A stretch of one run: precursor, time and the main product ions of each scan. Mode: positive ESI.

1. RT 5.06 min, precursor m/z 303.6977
[92.0584:0.15]; [107.9635:0.19]; [139.1495:0.14]; [152.9532:0.15]; [171.0235:0.16]
[179.1434:0.27]; [184.0748:1.00]; [185.0704:0.18]; [196.8818:0.17]; [201.1632:0.14]
[203.9389:0.15]; [205.1172:0.16]; [226.9070:0.20]; [231.9348:0.27]; [243.1448:0.15]
[261.0711:0.17]; [284.1698:0.15]; [296.2105:0.18]

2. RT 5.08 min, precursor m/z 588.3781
[125.0042:0.11]; [184.0742:1.00]; [185.0755:0.12]; [271.1249:0.08]; [363.8790:0.11]
[365.0150:0.08]; [393.9185:0.11]; [405.2881:0.08]; [405.3162:0.08]; [408.9100:0.09]
[427.2735:0.09]; [434.5110:0.09]; [446.3219:0.10]; [446.8434:0.09]; [454.3799:0.12]
[473.8608:0.12]; [503.2951:0.11]; [516.7783:0.10]

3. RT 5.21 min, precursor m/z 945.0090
[120.0806:0.60]; [140.0878:1.00]; [221.0842:0.60]; [489.2459:0.73]; [507.1958:0.44]
[543.0496:0.50]; [676.1832:0.60]; [747.7090:0.71]; [751.2614:0.41]; [751.7087:0.73]
[754.4667:0.37]; [758.8132:0.65]; [803.6648:0.44]; [811.1519:0.51]; [816.7786:0.51]
[839.1168:0.73]; [859.3977:0.53]; [944.9985:0.95]

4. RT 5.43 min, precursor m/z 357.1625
[131.0031:0.32]; [143.0008:0.20]; [147.0317:0.37]; [156.0369:1.00]; [158.9971:0.31]
[189.0094:0.28]; [191.0400:0.22]; [194.0987:0.19]; [203.0213:0.20]; [219.0527:0.22]
[228.0596:0.76]; [233.0367:0.25]; [237.0639:0.25]; [275.1236:0.30]; [276.1307:0.99]
[293.0527:0.41]; [294.0572:0.21]; [311.0617:0.20]

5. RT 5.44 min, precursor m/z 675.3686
[105.0723:0.24]; [121.1001:0.22]; [135.1187:0.25]; [147.1183:0.27]; [149.1003:0.22]
[159.1178:0.25]; [161.1319:0.23]; [163.1123:0.25]; [163.1486:0.22]; [175.1490:0.42]
[217.1985:0.22]; [241.1959:1.00]; [242.2000:0.40]; [259.2076:0.95]; [260.2089:0.38]
[333.2428:0.32]; [351.2569:0.43]; [352.2563:0.22]

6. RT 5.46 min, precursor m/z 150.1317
[91.0530:0.04]; [94.0704:0.04]; [104.0542:0.04]; [106.0669:0.05]; [108.0874:0.04]
[116.0500:0.04]; [117.0577:0.04]; [119.0882:0.05]; [120.0804:0.11]; [120.9523:0.04]
[121.0836:0.04]; [122.0579:0.04]; [127.9629:0.06]; [134.0973:0.57]; [135.1055:1.00]
[135.1340:0.04]; [136.1086:0.12]; [150.1296:0.14]

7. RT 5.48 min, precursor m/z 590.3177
[133.1012:0.08]; [147.1207:0.13]; [175.1482:0.08]; [179.1454:0.06]; [184.0744:0.25]
[260.0557:0.06]; [289.2188:0.13]; [319.2264:0.10]; [331.2624:0.17]; [349.2737:0.18]
[350.2792:0.07]; [369.2889:0.06]; [375.2933:0.07]; [387.2916:0.09]; [405.2984:1.00]
[406.3055:0.20]; [407.3027:0.08]; [418.2967:0.12]

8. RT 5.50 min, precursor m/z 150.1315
[92.0527:0.04]; [94.0685:0.05]; [104.0035:0.05]; [105.0676:0.04]; [106.0675:0.07]
[107.0827:0.04]; [116.0629:0.04]; [118.0664:0.04]; [119.0752:0.04]; [120.0830:0.14]
[121.0878:0.07]; [122.0691:0.04]; [133.0852:0.04]; [134.0985:0.68]; [135.1054:1.00]
[136.1114:0.11]; [148.1236:0.06]; [150.1301:0.18]

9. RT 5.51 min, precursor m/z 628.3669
[104.1106:0.13]; [146.9862:0.19]; [155.0872:0.13]; [175.1566:0.15]; [208.0033:0.28]
[245.1101:0.14]; [331.2566:0.15]; [387.2793:0.14]; [427.2795:0.53]; [445.2953:1.00]
[446.2940:0.54]; [450.8108:0.14]; [500.9984:0.13]; [536.7515:0.16]; [569.2803:0.37]
[570.2911:0.45]; [611.0928:0.13]; [628.3672:0.24]

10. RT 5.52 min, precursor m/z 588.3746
[125.0059:0.03]; [125.0953:0.03]; [167.1496:0.03]; [175.1498:0.06]; [184.0409:0.04]
[184.0751:1.00]; [185.0754:0.10]; [186.0817:0.06]; [231.0567:0.03]; [331.2652:0.04]
[361.2792:0.03]; [363.2716:0.03]; [385.8119:0.03]; [387.2909:0.03]; [395.2189:0.04]
[405.3022:0.11]; [422.9402:0.04]; [482.8575:0.03]

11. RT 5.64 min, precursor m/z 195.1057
[93.0348:0.10]; [95.0506:0.13]; [101.9536:0.10]; [109.9619:0.08]; [121.0298:1.00]
[121.0639:0.10]; [125.9381:0.16]; [131.0019:0.20]; [134.9420:0.12]; [136.9748:0.12]
[138.9599:0.17]; [139.0438:0.09]; [149.0615:0.34]; [152.9630:0.11]; [156.9642:0.18]
[168.9271:0.12]; [180.8983:0.15]; [191.9399:0.12]

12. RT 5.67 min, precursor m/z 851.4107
[199.1053:0.06]; [252.1359:0.05]; [288.0947:0.06]; [288.9161:0.04]; [337.9951:0.07]
[437.1934:1.00]; [438.1960:0.24]; [439.2038:0.10]; [440.2381:0.07]; [606.6978:0.05]
[663.7640:0.06]; [705.6855:0.05]; [713.1116:0.07]; [746.9367:0.07]; [748.7871:0.05]
[752.6641:0.05]; [763.6343:0.05]; [808.0037:0.05]

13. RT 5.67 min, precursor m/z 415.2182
[100.8835:0.15]; [104.0664:0.18]; [107.0866:0.16]; [119.0863:1.00]; [135.0799:0.16]
[156.0354:0.17]; [191.0477:0.15]; [192.0283:0.15]; [228.0537:0.18]; [257.2014:0.15]
[278.8737:0.19]; [313.8625:0.23]; [324.8910:0.16]; [332.8814:0.18]; [332.9068:0.20]
[369.2859:0.17]; [370.8862:0.16]; [372.9165:0.17]

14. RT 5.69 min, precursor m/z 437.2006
[124.9954:0.67]; [137.0984:0.74]; [156.0405:0.74]; [206.0592:0.87]; [211.0252:1.00]
[226.9133:0.67]; [227.1562:0.60]; [230.0930:0.79]; [264.0997:0.63]; [292.1286:0.59]
[296.8758:0.95]; [312.8270:0.69]; [322.8533:0.59]; [339.9227:0.67]; [357.9549:0.82]
[378.8509:0.74]; [390.8637:0.72]; [420.2113:0.62]

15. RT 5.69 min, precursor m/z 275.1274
[98.9772:0.20]; [101.0095:0.10]; [105.0733:0.12]; [112.9919:0.13]; [119.0865:0.23]
[124.9899:0.15]; [131.0024:1.00]; [133.1042:0.10]; [138.0240:0.10]; [143.0017:0.10]
[147.0324:0.32]; [149.0141:0.14]; [156.0380:0.47]; [157.0372:0.10]; [158.9976:0.27]
[191.0287:0.10]; [203.0215:0.23]; [205.0341:0.12]

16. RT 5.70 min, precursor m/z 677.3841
[91.0379:0.19]; [119.0862:0.21]; [133.1033:0.19]; [149.1331:0.26]; [163.0602:0.26]
[163.1525:0.22]; [165.1618:0.18]; [177.1657:0.30]; [217.2015:0.18]; [239.1400:0.18]
[243.2117:0.54]; [261.2198:0.36]; [262.2282:0.28]; [374.0205:0.19]; [437.1990:0.23]
[549.2544:0.19]; [564.7916:0.18]; [675.3528:1.00]

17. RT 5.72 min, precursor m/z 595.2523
[112.9939:0.23]; [155.0078:0.14]; [158.9972:0.16]; [191.0252:0.16]; [199.0285:0.17]
[200.0301:0.15]; [207.0198:0.14]; [217.0409:0.21]; [219.0211:0.14]; [275.0428:0.68]
[275.1223:0.17]; [293.0562:1.00]; [294.0532:0.16]; [311.0649:0.30]; [312.0680:0.28]
[313.1486:0.66]; [331.1556:0.25]; [388.8237:0.16]

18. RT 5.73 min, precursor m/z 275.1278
[97.0291:0.17]; [112.9928:0.35]; [117.0718:0.17]; [131.0022:0.70]; [132.0242:0.18]
[147.0318:0.30]; [149.0160:0.63]; [152.9530:0.16]; [152.9840:0.19]; [156.0372:1.00]
[158.9970:0.47]; [166.0116:0.15]; [173.0175:0.17]; [184.0839:0.14]; [203.0191:0.14]
[207.0163:0.14]; [217.0354:0.14]; [233.0309:0.16]

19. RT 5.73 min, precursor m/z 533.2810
[104.1109:0.78]; [153.0047:1.00]; [170.0825:0.60]; [196.0531:0.65]; [200.2073:0.75]
[203.0536:0.58]; [230.9264:0.60]; [259.0748:0.97]; [260.0878:0.75]; [265.1414:0.62]
[275.1221:0.62]; [276.1216:0.66]; [277.1278:0.58]; [287.9591:0.63]; [322.0841:0.61]
[371.2210:0.85]; [385.8310:0.89]; [434.0168:0.67]

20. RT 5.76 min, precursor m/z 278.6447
[104.1084:0.20]; [112.9918:0.42]; [113.9962:0.14]; [118.9211:0.18]; [125.0010:0.50]
[131.0032:0.22]; [134.9459:0.16]; [139.0338:0.23]; [162.9489:0.19]; [166.0660:0.36]
[180.9568:0.26]; [181.0270:0.27]; [184.0750:1.00]; [192.9588:0.28]; [213.9258:0.18]
[228.9790:0.19]; [235.1343:0.15]; [240.0996:0.54]

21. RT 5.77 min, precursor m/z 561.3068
[104.1076:0.08]; [146.9840:0.23]; [147.9894:0.03]; [240.0975:0.06]; [255.1245:0.03]
[259.0717:0.03]; [264.0626:0.03]; [317.1817:0.03]; [329.3107:0.03]; [359.2607:0.05]
[360.2639:0.05]; [381.2386:0.13]; [382.1764:0.04]; [482.0620:0.03]; [505.2328:1.00]
[506.2339:0.19]; [520.0179:0.03]; [524.3181:0.03]

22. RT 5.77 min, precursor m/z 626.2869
[104.1093:0.59]; [147.1225:0.18]; [219.0294:0.20]; [341.1797:1.00]; [359.1905:0.18]
[370.1735:0.18]; [377.2717:0.18]; [397.2057:0.25]; [414.2711:0.17]; [459.1989:0.17]
[461.1750:0.28]; [477.1690:0.38]; [481.2209:0.23]; [524.2462:0.38]; [540.2997:0.19]
[580.2767:0.54]; [581.2610:0.18]; [589.6960:0.22]

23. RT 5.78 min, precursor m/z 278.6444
[104.1093:0.33]; [105.0018:0.26]; [112.9930:0.47]; [125.0014:0.42]; [130.0308:0.19]
[136.9304:0.24]; [162.9468:0.32]; [180.9586:0.37]; [181.0283:0.43]; [184.0741:1.00]
[198.9663:0.20]; [210.9748:0.22]; [212.9481:0.39]; [218.9392:0.20]; [220.0734:0.18]
[230.9570:0.23]; [233.1580:0.19]; [240.1031:0.35]

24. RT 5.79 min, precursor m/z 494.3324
[105.1146:0.08]; [115.0425:0.08]; [119.0904:0.08]; [121.1056:0.08]; [125.0021:0.13]
[135.0508:0.08]; [147.1226:0.11]; [157.0463:0.07]; [161.1315:0.14]; [171.1157:0.07]
[184.0749:1.00]; [185.0799:0.14]; [259.1231:0.08]; [259.2064:0.07]; [372.4439:0.08]
[384.2969:0.08]; [458.5298:0.11]; [469.1937:0.08]

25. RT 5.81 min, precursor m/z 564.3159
[104.1085:0.66]; [123.0867:0.14]; [146.9827:0.88]; [160.1164:0.14]; [212.0209:0.12]
[246.9958:0.14]; [261.0168:0.14]; [267.0542:0.13]; [297.1432:0.12]; [302.0692:0.13]
[308.0756:0.13]; [325.1064:0.19]; [374.2361:0.14]; [381.2385:0.15]; [416.1375:0.16]
[461.1888:0.13]; [505.2328:1.00]; [506.2386:0.43]

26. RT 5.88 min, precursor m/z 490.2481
[104.1096:0.20]; [107.0866:0.18]; [129.0052:0.17]; [132.1006:0.17]; [194.0773:0.17]
[295.1329:0.17]; [308.9030:0.17]; [310.6765:0.17]; [310.9466:0.18]; [312.1234:0.20]
[314.9106:0.17]; [320.0594:0.17]; [323.8911:0.20]; [364.8480:0.17]; [377.8792:0.21]
[395.6824:0.19]; [419.0656:0.17]; [488.3560:1.00]

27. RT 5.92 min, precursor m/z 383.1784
[156.0382:0.48]; [158.9970:0.32]; [175.0919:0.19]; [191.0257:0.21]; [192.0530:0.19]
[193.0195:0.20]; [195.1015:0.20]; [203.0302:0.20]; [221.1221:0.35]; [228.0585:0.31]
[293.0545:0.45]; [302.1455:1.00]; [303.1551:0.32]; [314.8997:0.19]; [353.1736:0.24]
[367.1886:0.24]; [381.1367:0.21]; [383.1732:0.44]

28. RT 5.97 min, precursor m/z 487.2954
[183.0325:0.63]; [194.9847:0.62]; [217.1073:1.00]; [236.9135:1.00]; [292.9007:0.64]
[294.9057:0.65]; [295.1837:0.68]; [295.7105:0.70]; [317.9830:0.81]; [360.0432:0.62]
[369.9321:0.68]; [370.9471:0.63]; [383.8714:0.71]; [389.2083:0.62]; [419.1790:0.68]
[429.0479:0.77]; [447.0403:0.73]; [468.2497:0.69]

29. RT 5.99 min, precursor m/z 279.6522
[115.9901:0.23]; [125.0011:0.82]; [134.9406:0.25]; [138.0718:0.23]; [146.9754:0.24]
[158.0405:0.26]; [162.9479:0.28]; [184.0763:1.00]; [193.1579:0.26]; [195.1266:0.24]
[222.9227:0.24]; [231.1416:0.23]; [233.1489:0.25]; [240.1001:0.29]; [247.1316:0.25]
[248.1323:0.25]; [250.1175:0.27]; [258.0368:0.23]

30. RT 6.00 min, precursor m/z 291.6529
[104.1089:0.25]; [112.9915:0.21]; [125.0016:0.64]; [139.0306:0.19]; [158.0411:0.20]
[162.9477:0.27]; [166.0645:0.26]; [167.0476:0.18]; [180.9567:0.51]; [181.0261:0.28]
[184.0750:1.00]; [192.9587:0.31]; [194.0646:0.14]; [198.9638:0.16]; [210.9713:0.22]
[240.0315:0.15]; [240.0996:0.89]; [247.1212:0.17]

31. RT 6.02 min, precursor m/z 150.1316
[91.0549:0.04]; [93.0708:0.03]; [94.0668:0.07]; [104.0501:0.03]; [105.0574:0.03]
[106.0613:0.03]; [107.0742:0.03]; [116.9349:0.03]; [118.0631:0.07]; [119.0615:0.02]
[119.0741:0.04]; [120.0839:0.22]; [133.0783:0.02]; [133.1035:0.03]; [134.0973:0.55]
[135.1058:1.00]; [136.1091:0.12]; [139.0673:0.04]

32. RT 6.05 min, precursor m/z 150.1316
[95.0709:0.04]; [103.0597:0.03]; [104.0561:0.03]; [106.0646:0.05]; [108.0821:0.05]
[111.9639:0.04]; [116.9327:0.03]; [119.0748:0.03]; [120.0823:0.29]; [121.0869:0.03]
[122.0961:0.08]; [132.0846:0.02]; [134.0980:0.56]; [134.9466:0.03]; [135.1058:1.00]
[136.1089:0.13]; [147.0814:0.03]; [150.1285:0.23]

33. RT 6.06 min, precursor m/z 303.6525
[112.9915:1.00]; [114.1115:0.24]; [125.0003:0.48]; [147.0790:0.24]; [163.9539:0.36]
[180.9545:0.34]; [181.0291:0.48]; [182.0323:0.24]; [184.0734:0.75]; [192.9577:0.24]
[210.9660:0.34]; [212.2382:0.63]; [213.2399:0.31]; [218.9704:0.25]; [219.0646:0.26]
[222.9343:0.24]; [240.1013:0.53]; [262.9329:0.35]

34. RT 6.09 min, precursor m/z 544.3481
[104.1080:0.41]; [105.1145:0.05]; [124.9992:0.05]; [163.0150:0.05]; [166.0656:0.06]
[184.0748:1.00]; [185.0757:0.07]; [258.1096:0.10]; [326.8594:0.06]; [339.9779:0.06]
[367.2043:0.05]; [442.4829:0.06]; [462.3471:0.05]; [483.2495:0.06]; [484.2433:0.05]
[487.2448:0.05]; [526.3230:0.11]; [544.3475:0.09]

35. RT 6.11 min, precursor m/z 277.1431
[93.0687:0.15]; [114.0181:0.15]; [120.0354:0.15]; [121.1188:0.19]; [131.0034:1.00]
[134.9447:0.31]; [147.0329:1.00]; [149.0121:0.37]; [149.0747:0.15]; [152.9547:0.15]
[156.0367:0.91]; [158.9984:0.15]; [163.1483:0.16]; [201.9338:0.16]; [203.0226:0.33]
[225.8980:0.15]; [233.0300:0.20]; [274.9527:0.15]

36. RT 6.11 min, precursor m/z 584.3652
[132.1022:0.03]; [181.0484:0.03]; [292.1523:0.03]; [368.1892:0.04]; [407.2567:0.05]
[425.2652:0.10]; [459.9928:0.04]; [480.1024:0.04]; [481.2589:0.09]; [494.0560:0.04]
[503.1866:0.05]; [504.1887:0.05]; [514.3138:0.03]; [525.2811:1.00]; [526.2845:0.46]
[526.4141:0.03]; [527.2876:0.10]; [562.3837:0.04]

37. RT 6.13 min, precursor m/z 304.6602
[104.1084:0.17]; [105.0024:0.12]; [112.9926:0.43]; [125.0022:0.48]; [136.9324:0.12]
[154.9436:0.20]; [156.0379:0.11]; [162.9466:0.38]; [166.0628:0.34]; [180.9609:0.18]
[181.0285:0.27]; [184.0743:1.00]; [186.0769:0.12]; [210.9685:0.12]; [224.1097:0.11]
[236.9890:0.19]; [240.0264:0.21]; [240.1017:0.84]

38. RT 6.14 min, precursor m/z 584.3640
[91.0569:0.16]; [104.1090:0.14]; [125.0020:0.21]; [146.9831:0.20]; [148.1237:0.16]
[184.0737:0.55]; [190.1438:0.14]; [232.0775:0.14]; [278.9834:0.19]; [288.9127:0.14]
[367.1913:0.14]; [387.2944:0.14]; [388.2945:0.16]; [481.2452:0.16]; [525.2817:1.00]
[526.2811:0.31]; [534.2798:0.14]; [535.2634:0.16]

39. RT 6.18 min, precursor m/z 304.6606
[91.0531:0.38]; [104.1118:0.34]; [112.9914:0.67]; [117.0708:0.32]; [125.0006:0.75]
[161.0420:0.26]; [162.9486:0.59]; [168.9713:0.24]; [175.0289:0.26]; [180.9574:0.28]
[181.0283:0.28]; [184.0741:1.00]; [185.0826:0.27]; [227.8866:0.24]; [228.9785:0.32]
[240.1009:0.56]; [241.1006:0.35]; [243.1360:0.37]

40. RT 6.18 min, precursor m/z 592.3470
[104.1112:0.11]; [146.9835:1.00]; [161.1393:0.10]; [275.1212:0.08]; [371.8953:0.11]
[387.2885:0.46]; [388.2911:0.16]; [406.3069:0.11]; [409.2724:0.19]; [411.2802:0.14]
[460.8087:0.08]; [513.8289:0.08]; [525.2827:0.08]; [531.2416:0.10]; [533.2653:0.48]
[534.2597:0.14]; [535.3195:0.08]; [592.3381:0.21]

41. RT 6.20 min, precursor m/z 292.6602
[104.1078:0.34]; [112.9962:0.27]; [125.0044:0.58]; [133.9753:0.26]; [154.0209:0.30]
[180.9654:0.26]; [184.0726:1.00]; [185.0874:0.28]; [200.0725:0.30]; [225.0978:0.26]
[236.9598:0.30]; [240.1010:0.54]; [243.9276:0.30]; [249.0674:0.29]; [268.8759:0.26]
[269.9269:0.25]; [279.8950:0.26]; [291.1259:0.26]

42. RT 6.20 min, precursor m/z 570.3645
[100.0815:0.02]; [104.1085:0.15]; [125.0035:0.05]; [146.9823:0.13]; [166.0649:0.04]
[184.0743:1.00]; [185.0773:0.05]; [186.0751:0.04]; [258.1163:0.05]; [345.2155:0.03]
[363.2930:0.06]; [386.9036:0.02]; [387.2884:0.04]; [395.3459:0.02]; [507.1871:0.03]
[509.2592:0.07]; [510.2697:0.04]; [550.3320:0.02]

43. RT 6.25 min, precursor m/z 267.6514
[104.1076:0.34]; [109.1040:0.36]; [118.9208:0.37]; [123.1224:0.37]; [131.0033:0.42]
[135.9289:0.34]; [139.0347:0.39]; [149.0505:0.34]; [162.9477:0.52]; [174.9737:0.38]
[184.0755:1.00]; [190.9612:0.37]; [192.9557:0.48]; [198.9719:0.46]; [207.8945:0.37]
[212.1427:0.33]; [217.9120:0.37]; [241.0025:0.34]

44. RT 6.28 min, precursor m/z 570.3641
[98.9877:0.13]; [104.1082:0.21]; [121.1014:0.10]; [133.1038:0.10]; [135.0048:0.09]
[146.9853:0.10]; [184.0746:1.00]; [186.0772:0.09]; [248.9358:0.09]; [367.0717:0.10]
[396.9229:0.11]; [439.8129:0.09]; [489.0795:0.09]; [495.2694:0.09]; [497.9126:0.12]
[509.0764:0.10]; [509.2700:0.28]; [551.3089:0.09]

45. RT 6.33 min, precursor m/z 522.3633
[87.9542:0.16]; [158.9927:0.14]; [184.0742:1.00]; [185.0800:0.39]; [243.1327:0.14]
[253.0881:0.19]; [255.1258:0.28]; [273.1393:0.20]; [294.0161:0.15]; [312.0671:0.15]
[312.9995:0.14]; [313.2671:0.16]; [330.9709:0.15]; [339.1452:0.13]; [341.0794:0.14]
[364.0312:0.15]; [417.3645:0.16]; [520.2319:0.15]

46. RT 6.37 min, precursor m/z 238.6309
[102.9285:0.20]; [108.0919:0.09]; [118.9217:0.90]; [121.9261:0.10]; [127.0574:0.09]
[136.9330:1.00]; [138.0531:0.10]; [144.9342:0.10]; [147.0575:0.09]; [149.0164:0.08]
[154.9427:0.59]; [163.1489:0.14]; [172.9548:0.17]; [175.9598:0.09]; [181.0479:0.09]
[181.1529:0.09]; [192.8869:0.13]; [237.1222:0.13]

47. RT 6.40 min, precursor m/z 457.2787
[107.0887:0.05]; [176.9914:0.21]; [198.0342:0.05]; [221.9404:0.06]; [238.1163:0.05]
[259.1009:0.05]; [276.1157:0.05]; [280.8415:0.05]; [284.2887:0.09]; [288.2039:0.10]
[296.1493:0.05]; [332.1341:0.06]; [332.4025:0.05]; [399.2292:0.12]; [414.2790:0.06]
[416.8768:0.05]; [417.2377:1.00]; [418.2436:0.06]

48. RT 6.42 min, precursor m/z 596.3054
[145.1098:0.09]; [146.9821:0.97]; [184.0766:0.16]; [207.9992:1.00]; [213.1697:0.10]
[280.9912:0.10]; [282.9784:0.20]; [389.3059:0.69]; [390.3061:0.24]; [411.2868:0.28]
[412.8956:0.09]; [447.1294:0.13]; [483.2687:0.09]; [509.2580:0.14]; [535.2810:0.42]
[536.2866:0.39]; [594.3526:0.17]; [596.3111:0.14]

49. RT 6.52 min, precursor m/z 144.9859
[103.9593:0.11]; [104.0099:0.19]; [104.0259:0.16]; [105.9555:0.26]; [106.0063:1.00]
[110.9766:0.17]; [116.9352:0.12]; [121.9682:0.25]; [122.0233:0.15]; [122.9657:0.12]
[123.0142:0.16]; [123.9696:0.15]; [124.0148:0.31]; [131.9626:0.41]; [133.9593:0.26]
[133.9800:0.20]; [134.9409:0.17]; [140.9491:0.10]

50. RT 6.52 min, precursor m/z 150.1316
[57.0339:0.02]; [91.0562:0.04]; [94.0685:0.02]; [103.0539:0.03]; [105.0595:0.04]
[106.0662:0.04]; [107.0750:0.04]; [110.1103:0.02]; [115.0532:0.02]; [118.0687:0.02]
[120.0832:0.21]; [121.0734:0.03]; [132.0794:0.02]; [134.0980:0.51]; [135.1061:1.00]
[136.1093:0.19]; [138.0952:0.02]; [150.1295:0.10]

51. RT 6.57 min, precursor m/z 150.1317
[92.0560:0.03]; [94.0673:0.03]; [103.0558:0.03]; [105.0064:0.03]; [105.0513:0.05]
[106.0659:0.06]; [107.0742:0.07]; [118.0681:0.03]; [118.1086:0.03]; [120.0837:0.23]
[120.1018:0.03]; [121.0872:0.06]; [125.0175:0.03]; [134.0983:0.69]; [135.1055:1.00]
[136.1081:0.17]; [148.1146:0.04]; [150.1293:0.26]

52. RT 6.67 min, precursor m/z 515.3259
[158.9703:0.19]; [175.9518:0.15]; [222.9083:0.16]; [223.0569:0.21]; [240.9193:0.14]
[317.2072:0.15]; [346.8636:0.18]; [353.8517:0.13]; [383.8297:0.16]; [384.8441:0.15]
[387.0648:0.30]; [419.1721:0.16]; [432.8625:0.19]; [456.3557:0.16]; [458.8077:0.16]
[497.2381:0.14]; [513.5181:0.14]; [515.3224:1.00]

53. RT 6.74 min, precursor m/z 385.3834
[100.0716:0.09]; [102.0965:0.10]; [121.0356:0.09]; [157.0838:0.08]; [169.0204:0.09]
[178.9392:0.11]; [180.9709:0.11]; [201.0760:0.08]; [205.9049:0.08]; [268.8557:0.11]
[275.8875:0.09]; [276.8833:0.09]; [281.1784:0.09]; [296.3033:0.10]; [302.0657:0.10]
[324.3281:1.00]; [325.3315:0.18]; [345.8705:0.12]

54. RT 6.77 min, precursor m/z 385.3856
[159.1157:0.14]; [167.1061:0.13]; [183.1190:0.13]; [214.9140:0.13]; [230.9300:0.16]
[238.8753:0.17]; [239.1264:0.13]; [253.1799:0.13]; [264.0673:0.16]; [277.2179:0.17]
[285.9168:0.13]; [291.0037:0.13]; [304.8947:0.12]; [314.8506:0.14]; [320.9024:0.16]
[324.3272:1.00]; [325.3347:0.24]; [341.1859:0.12]

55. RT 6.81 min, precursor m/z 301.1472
[86.0995:0.23]; [95.0866:0.30]; [104.1081:0.91]; [105.0045:0.21]; [112.9951:0.39]
[131.0031:0.21]; [136.9325:1.00]; [144.0157:0.21]; [162.9496:0.31]; [164.9521:0.23]
[184.0733:0.69]; [184.9548:0.21]; [192.9553:0.28]; [194.9127:0.27]; [212.9214:0.41]
[213.9435:0.21]; [226.9012:0.21]; [257.1440:0.43]

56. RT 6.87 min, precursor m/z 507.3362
[139.0697:0.70]; [208.9140:0.59]; [218.0526:0.59]; [234.9040:0.65]; [235.1373:1.00]
[240.9187:0.54]; [253.1479:0.53]; [288.1418:0.53]; [322.8886:0.58]; [332.8957:0.64]
[348.8373:0.52]; [381.1937:0.56]; [384.3748:0.59]; [396.9498:0.59]; [397.0172:0.51]
[413.2717:0.56]; [415.2849:0.55]; [476.7372:0.54]

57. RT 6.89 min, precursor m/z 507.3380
[146.9851:0.61]; [155.0674:0.57]; [159.0227:0.51]; [205.0034:0.55]; [216.0649:0.46]
[262.1046:0.55]; [282.9196:0.47]; [304.9397:0.58]; [307.8694:0.47]; [312.8373:0.50]
[329.1917:0.45]; [335.9457:0.59]; [367.3189:1.00]; [384.8590:0.50]; [422.4291:0.49]
[428.0020:0.58]; [446.3683:0.45]; [451.8341:0.67]

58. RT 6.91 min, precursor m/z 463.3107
[112.1137:0.08]; [142.0319:0.09]; [155.0100:0.17]; [171.1201:0.09]; [186.0852:0.11]
[236.1274:0.11]; [245.1010:0.08]; [249.1021:0.09]; [294.3163:1.00]; [312.3287:0.28]
[360.3763:0.09]; [387.8165:0.08]; [392.2924:0.21]; [393.2872:0.09]; [395.7894:0.09]
[442.7767:0.08]; [446.0659:0.09]; [463.3067:0.56]

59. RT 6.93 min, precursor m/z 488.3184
[120.9689:0.22]; [145.9978:0.11]; [164.0154:0.07]; [176.9938:0.91]; [195.0026:0.07]
[294.3110:0.09]; [312.3238:0.07]; [347.2988:0.06]; [365.3046:0.16]; [383.1472:0.06]
[401.1604:0.09]; [402.9082:0.07]; [427.2584:0.19]; [428.2535:0.13]; [445.2710:1.00]
[446.2719:0.32]; [446.5157:0.06]; [461.2258:0.06]

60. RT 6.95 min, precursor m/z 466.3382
[155.0123:0.08]; [294.3173:1.00]; [295.3195:0.23]; [312.3275:0.18]; [313.3303:0.05]
[392.2924:0.07]; [448.3192:0.02]

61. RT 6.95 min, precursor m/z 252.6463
[118.9225:0.67]; [128.9872:0.09]; [136.9321:1.00]; [143.0763:0.09]; [146.9249:0.09]
[151.9154:0.12]; [154.9422:0.28]; [167.9149:0.10]; [172.9158:0.10]; [172.9557:0.21]
[175.9542:0.19]; [176.9641:0.14]; [180.1206:0.09]; [184.1141:0.09]; [192.9592:0.17]
[210.9690:0.09]; [211.9791:0.10]; [239.9408:0.11]

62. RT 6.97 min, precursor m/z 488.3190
[120.9693:0.18]; [121.1056:0.08]; [146.0047:0.22]; [176.9931:0.95]; [194.9999:0.13]
[276.2346:0.07]; [281.1215:0.10]; [308.8654:0.07]; [310.8552:0.08]; [364.9808:0.11]
[365.3029:0.17]; [366.3051:0.08]; [404.1552:0.08]; [427.2592:0.16]; [445.2706:1.00]
[446.1623:0.08]; [446.2737:0.21]; [447.2715:0.11]

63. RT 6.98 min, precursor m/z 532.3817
[104.1088:0.14]; [146.9860:0.12]; [164.9878:0.09]; [204.0429:0.09]; [220.9334:0.09]
[262.0287:0.11]; [337.0007:0.09]; [348.8487:0.09]; [394.2149:0.09]; [426.8294:0.10]
[427.3600:0.12]; [429.2587:0.10]; [454.2783:0.13]; [463.2723:0.09]; [471.2943:0.21]
[473.2995:1.00]; [474.3046:0.27]; [532.3768:0.13]

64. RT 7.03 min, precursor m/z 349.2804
[105.0697:0.07]; [107.0866:0.07]; [110.0706:0.06]; [119.0927:0.09]; [122.0734:0.06]
[123.0828:0.34]; [135.0765:0.06]; [169.1084:0.07]; [179.1440:1.00]; [180.1491:0.17]
[181.1422:0.06]; [193.1597:0.08]; [201.1719:0.07]; [213.1641:0.06]; [217.1633:0.06]
[251.2109:0.06]; [268.8850:0.07]; [288.8790:0.06]

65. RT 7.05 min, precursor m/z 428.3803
[144.1028:0.19]; [149.0480:0.14]; [150.0483:0.14]; [171.0289:0.18]; [208.9460:0.18]
[210.9269:0.17]; [214.0804:0.18]; [230.9300:0.15]; [232.9364:0.16]; [318.2072:0.15]
[342.2382:0.15]; [367.3392:0.17]; [368.8389:0.15]; [369.2927:0.15]; [385.8867:0.20]
[388.1261:0.16]; [388.2085:0.15]; [428.3742:1.00]

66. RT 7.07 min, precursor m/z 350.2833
[99.0826:0.18]; [107.0866:0.29]; [109.0675:0.35]; [123.0827:0.96]; [124.0908:0.20]
[124.1247:0.17]; [137.1001:0.18]; [143.1453:0.18]; [149.0990:0.18]; [179.1461:0.27]
[193.1165:0.18]; [200.1627:0.20]; [264.9050:0.18]; [286.8936:0.20]; [293.2120:1.00]
[293.2862:0.18]; [294.2163:0.39]; [329.2136:0.17]

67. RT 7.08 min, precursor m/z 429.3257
[107.0887:0.15]; [123.1201:0.17]; [144.1041:0.17]; [149.0723:0.11]; [149.1403:0.12]
[158.9626:0.12]; [213.9726:0.13]; [256.8824:0.11]; [294.8595:0.12]; [304.0613:0.17]
[311.2896:0.18]; [323.3362:0.13]; [337.1434:0.13]; [341.2154:0.16]; [345.7520:0.17]
[370.8711:0.15]; [370.9976:0.14]; [429.3203:1.00]

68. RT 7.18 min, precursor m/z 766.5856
[146.9826:0.11]; [184.0745:1.00]; [184.1085:0.12]; [185.0790:0.10]; [356.1795:0.22]
[377.1635:0.12]; [449.2740:0.08]; [481.8568:0.11]; [493.1494:0.13]; [534.7615:0.08]
[578.0732:0.08]; [583.5264:0.11]; [707.4945:0.12]; [708.5271:0.08]; [710.7007:0.08]
[721.1160:0.11]; [764.5143:0.11]; [766.5743:0.36]

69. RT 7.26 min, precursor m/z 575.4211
[129.9971:0.80]; [223.0595:0.56]; [235.1344:0.93]; [289.1395:0.88]; [295.2047:0.61]
[343.9005:0.83]; [389.3070:0.85]; [421.8281:0.98]; [445.2422:0.76]; [447.1255:0.59]
[453.1508:0.80]; [459.0969:0.80]; [488.7929:0.64]; [491.2379:0.63]; [497.7921:1.00]
[520.8083:0.86]; [529.1985:0.73]; [546.2546:0.68]

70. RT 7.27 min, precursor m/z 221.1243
[91.0541:0.28]; [98.9775:0.37]; [100.9945:0.39]; [105.0718:0.45]; [112.9918:0.47]
[117.0696:0.33]; [119.0852:0.33]; [120.0930:0.22]; [128.0658:0.36]; [130.0776:0.26]
[131.0024:1.00]; [131.0892:0.40]; [134.9437:0.24]; [139.0065:0.30]; [140.9626:0.26]
[149.0111:0.35]; [179.0402:0.35]; [193.0361:0.22]

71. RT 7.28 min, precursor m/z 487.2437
[98.9756:0.08]; [110.9743:0.04]; [131.0019:0.05]; [220.9463:0.04]; [227.0449:0.05]
[259.1230:0.05]; [272.0595:0.05]; [282.9027:0.05]; [308.9947:0.05]; [331.1660:0.04]
[335.8580:0.04]; [340.1534:0.04]; [367.1941:1.00]; [368.1994:0.31]; [369.2022:0.08]
[369.2333:0.05]; [385.2036:0.09]; [387.0482:0.04]

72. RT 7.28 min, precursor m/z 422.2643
[121.0661:0.19]; [131.0045:0.36]; [131.0870:0.21]; [145.1054:0.21]; [149.0128:0.20]
[149.0843:0.20]; [161.0695:0.20]; [186.1420:0.19]; [195.1071:0.22]; [209.1443:0.19]
[221.1189:0.90]; [230.1234:0.21]; [335.2237:0.21]; [350.1432:0.20]; [367.1945:1.00]
[368.1861:0.39]; [385.2778:0.30]; [403.2754:0.32]

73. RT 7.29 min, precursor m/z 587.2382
[202.9880:0.20]; [289.1291:0.11]; [309.2151:0.17]; [345.8553:0.13]; [351.2352:0.15]
[367.2135:0.17]; [385.8628:0.15]; [438.8485:0.15]; [456.2270:0.13]; [467.1912:0.12]
[474.7926:0.12]; [509.1832:0.15]; [511.2330:0.12]; [527.2050:0.33]; [543.2342:0.14]
[546.5845:0.12]; [569.1979:0.12]; [587.2307:1.00]

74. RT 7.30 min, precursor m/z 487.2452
[180.0192:0.12]; [267.0901:0.12]; [268.9995:0.10]; [276.9001:0.12]; [311.1294:0.10]
[311.1960:0.11]; [326.9069:0.11]; [331.1630:0.10]; [351.8579:0.14]; [367.1967:1.00]
[368.2040:0.18]; [377.8524:0.09]; [385.1992:0.16]; [404.2957:0.10]; [411.9991:0.13]
[419.1637:0.10]; [447.8333:0.11]; [471.3177:0.17]

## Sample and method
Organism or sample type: Acropora yongei
Acquired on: maXis
Preparation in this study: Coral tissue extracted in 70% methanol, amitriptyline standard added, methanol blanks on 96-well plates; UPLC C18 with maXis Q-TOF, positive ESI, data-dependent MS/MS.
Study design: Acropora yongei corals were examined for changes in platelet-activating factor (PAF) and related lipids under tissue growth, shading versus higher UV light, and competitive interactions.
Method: C18 UPLC, positive ESI, maXis Q-TOF
Extract: 70% methanol
Material: coral tissue extract
Title: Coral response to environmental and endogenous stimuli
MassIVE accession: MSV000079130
